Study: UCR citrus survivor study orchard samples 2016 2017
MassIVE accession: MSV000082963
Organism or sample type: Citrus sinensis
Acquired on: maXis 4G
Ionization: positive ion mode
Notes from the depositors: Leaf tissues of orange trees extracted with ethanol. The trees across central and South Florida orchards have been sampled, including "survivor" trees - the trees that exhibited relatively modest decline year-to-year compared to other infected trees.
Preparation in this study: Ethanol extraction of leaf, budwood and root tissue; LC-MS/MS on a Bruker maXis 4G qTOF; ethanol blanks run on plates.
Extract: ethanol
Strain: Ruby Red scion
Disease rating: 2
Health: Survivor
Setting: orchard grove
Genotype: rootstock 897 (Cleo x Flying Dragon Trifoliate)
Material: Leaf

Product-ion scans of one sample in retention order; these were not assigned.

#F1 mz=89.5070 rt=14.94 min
(77.9970, 7.7)
(87.0038, 100.0)

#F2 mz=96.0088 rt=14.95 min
(87.0040, 100.0)
(88.9522, 7.3)
(90.9462, 12.6)
(92.0429, 9.6)
(94.0620, 11.4)
(96.0090, 74.0)

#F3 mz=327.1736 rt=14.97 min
(95.0836, 36.5)
(115.0528, 33.8)
(155.0815, 63.5)
(165.0779, 35.1)
(171.0526, 83.8)
(179.1591, 44.6)
(180.8880, 36.5)
(187.0392, 32.4)
(199.8717, 29.7)
(201.8700, 29.7)
(212.0802, 60.8)
(213.0529, 66.2)
(215.0651, 47.3)
(216.0522, 54.0)
(227.0688, 77.0)
(227.8852, 32.4)
(239.0651, 48.6)
(245.8901, 50.0)
(259.0964, 33.8)
(260.1084, 32.4)
(260.1994, 35.1)
(261.8985, 48.6)
(263.9023, 100.0)
(264.9126, 55.4)
(265.8970, 54.0)
(271.1005, 41.9)
(276.8831, 39.2)
(281.9098, 48.6)
(282.8836, 95.9)
(283.9019, 32.4)
(285.1088, 40.5)
(294.8798, 43.2)
(297.1098, 32.4)
(310.8705, 40.5)
(313.3742, 43.2)
(320.9092, 41.9)

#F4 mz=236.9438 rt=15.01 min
(74.9351, 9.4)
(113.9667, 7.6)
(154.0990, 6.6)
(165.8974, 15.6)
(167.9357, 9.0)
(168.9247, 19.8)
(169.9345, 52.4)
(171.9278, 4.9)
(172.9796, 6.2)
(176.9268, 7.6)
(180.0374, 5.9)
(183.9123, 12.5)
(184.9115, 8.7)
(184.9370, 6.2)
(185.9293, 7.6)
(186.9349, 56.6)
(189.9232, 6.6)
(195.9119, 12.5)
(201.9213, 18.1)
(202.9237, 7.3)
(203.9061, 10.4)
(203.9383, 16.3)
(204.9313, 8.3)
(206.9470, 8.3)
(208.9439, 5.6)
(209.0377, 5.2)
(211.9308, 6.6)
(212.9648, 8.0)
(213.9221, 100.0)
(215.9164, 6.2)
(215.9406, 6.6)
(225.8843, 11.1)
(231.9364, 48.3)
(234.9521, 11.8)

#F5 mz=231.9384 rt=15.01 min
(84.9595, 7.4)
(91.0512, 8.4)
(93.0343, 7.4)
(114.9622, 6.8)
(129.0654, 8.1)
(131.9751, 7.1)
(145.0615, 12.6)
(153.0668, 12.0)
(165.0639, 9.1)
(166.9465, 14.2)
(168.9220, 12.0)
(171.0466, 8.4)
(175.0414, 12.6)
(176.0406, 8.7)
(178.9150, 8.4)
(179.9910, 7.1)
(181.9577, 8.1)
(187.0412, 7.1)
(188.0384, 13.9)
(194.9942, 9.7)
(198.0784, 8.1)
(199.9380, 8.7)
(202.0547, 9.7)
(204.9428, 9.7)
(208.9413, 7.1)
(209.9544, 10.4)
(210.9204, 11.0)
(210.9477, 7.1)
(212.9326, 7.4)
(214.0593, 14.2)
(216.9357, 8.7)
(224.9437, 7.4)
(226.9476, 7.4)
(228.9094, 8.4)
(230.0608, 10.0)
(230.0926, 100.0)
